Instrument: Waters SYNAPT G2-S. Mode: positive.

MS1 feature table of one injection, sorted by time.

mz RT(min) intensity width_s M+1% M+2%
263.160 8.38 5.4e2 9 - -
177.033 8.38 5.3e2 9 - -
342.165 8.38 4.9e2 20 - -
235.020 8.38 4.7e2 10 - -
418.134 8.38 4.6e2 6 - -
342.141 8.38 4.2e2 15 - -
322.149 8.40 6.7e2 6 - -
237.159 8.40 5.7e2 13 - -
184.096 8.40 4.5e2 5 - -
256.093 8.40 4.5e2 8 - -
187.144 8.40 4.0e2 13 - -
284.080 8.40 3.6e2 20 - -
402.139 8.42 8.0e2 5 - -
353.150 8.42 3.9e2 11 - -
258.109 8.42 3.9e2 27 - -
354.164 8.42 3.7e2 11 - -
278.122 8.43 1.9e3 4 - -
130.086 8.43 8.6e2 15 - -
279.154 8.43 7.8e2 12 - -
212.237 8.43 4.1e2 14 - -
354.138 8.45 5.2e2 13 - -
372.149 8.45 3.8e2 6 - -
172.107 8.47 1.9e3 5 - -
145.049 8.47 1.6e3 16 - -
343.122 8.47 1.3e3 16 - -
289.149 8.47 9.4e2 9 - -
127.039 8.47 8.5e2 13 - -
217.081 8.47 7.4e2 6 - -
124.024 8.47 6.9e2 14 - -
133.097 8.47 6.4e2 6 - -
347.155 8.47 6.3e2 5 - -
235.092 8.47 5.5e2 8 - -
684.202 8.47 5.2e2 6 - -
228.170 8.47 3.7e2 9 - -
116.070 8.48 1.1e3 6 - -
158.128 8.48 8.8e2 5 - -
253.092 8.48 8.3e2 5 - -
156.076 8.48 7.0e2 4 - -
515.141 8.48 5.1e2 5 - -
244.091 8.48 5.0e2 9 - -
254.147 8.48 4.9e2 7 - -
289.173 8.48 4.3e2 9 - -
115.086 8.48 4.0e2 6 - -
695.231 8.50 1.7e3 5 37 -
254.077 8.50 9.2e2 7 - -
151.983 8.50 6.5e2 7 - -
114.066 8.50 5.5e2 5 - -
758.221 8.50 5.3e2 15 - -
279.092 8.50 4.7e2 35 - -
147.077 8.50 4.3e2 5 - -
122.024 8.50 4.2e2 18 - -
225.087 8.50 4.1e2 13 - -
321.080 8.50 3.9e2 3 - -
206.065 8.50 3.6e2 4 - -
374.129 8.52 5.5e2 5 - -
168.029 8.52 4.3e2 5 - -
192.050 8.54 8.6e2 3 - -
505.173 8.55 3.6e2 16 - -
522.200 8.57 1.1e3 13 - -
487.163 8.57 8.0e2 17 - -
708.993 8.57 6.6e2 5 - -
350.931 8.57 4.6e2 4 - -
615.096 8.57 4.1e2 5 - -
650.496 8.59 7.6e2 6 - -
161.970 8.59 4.6e2 8 - -
260.087 8.63 4.1e2 7 - -
291.154 8.65 1.7e3 10 - -
221.077 8.65 9.0e2 6 - -
203.066 8.65 7.2e2 8 - -
192.050 8.67 1.1e3 4 - -
294.958 8.67 7.1e2 4 - -
374.128 8.67 5.4e2 6 - -
737.500 8.68 5.1e2 7 - -
241.030 8.70 1.8e3 14 10 13
594.998 8.70 9.1e2 4 - -
766.487 8.70 7.7e2 9 - -
575.975 8.70 4.8e2 5 - -
795.000 8.70 4.3e2 7 - -
650.999 8.70 3.8e2 10 - -
363.015 8.72 1.9e3 8 - -
650.497 8.72 1.5e3 6 46 -
133.028 8.72 1.4e3 8 - -
765.489 8.72 1.1e3 9 48 -
536.502 8.72 5.6e2 10 - -
535.503 8.74 9.1e2 10 - -
230.995 8.75 5.8e2 7 - -
259.140 8.75 4.5e2 5 - -
728.924 8.75 3.7e2 19 - -
353.112 8.77 1.9e3 6 22 -
593.999 8.77 8.4e2 10 - -
335.073 8.77 5.7e2 6 - -
690.974 8.77 3.8e2 4 - -
287.134 8.79 7.9e2 8 - -
203.066 8.84 1.2e3 6 - -
130.050 8.84 8.9e2 7 - -
759.221 8.84 3.9e2 13 - -
175.071 8.84 3.8e2 6 - -
221.077 8.86 1.1e3 7 - -
248.087 8.90 5.5e2 10 - -
384.069 8.90 3.7e2 11 36 -
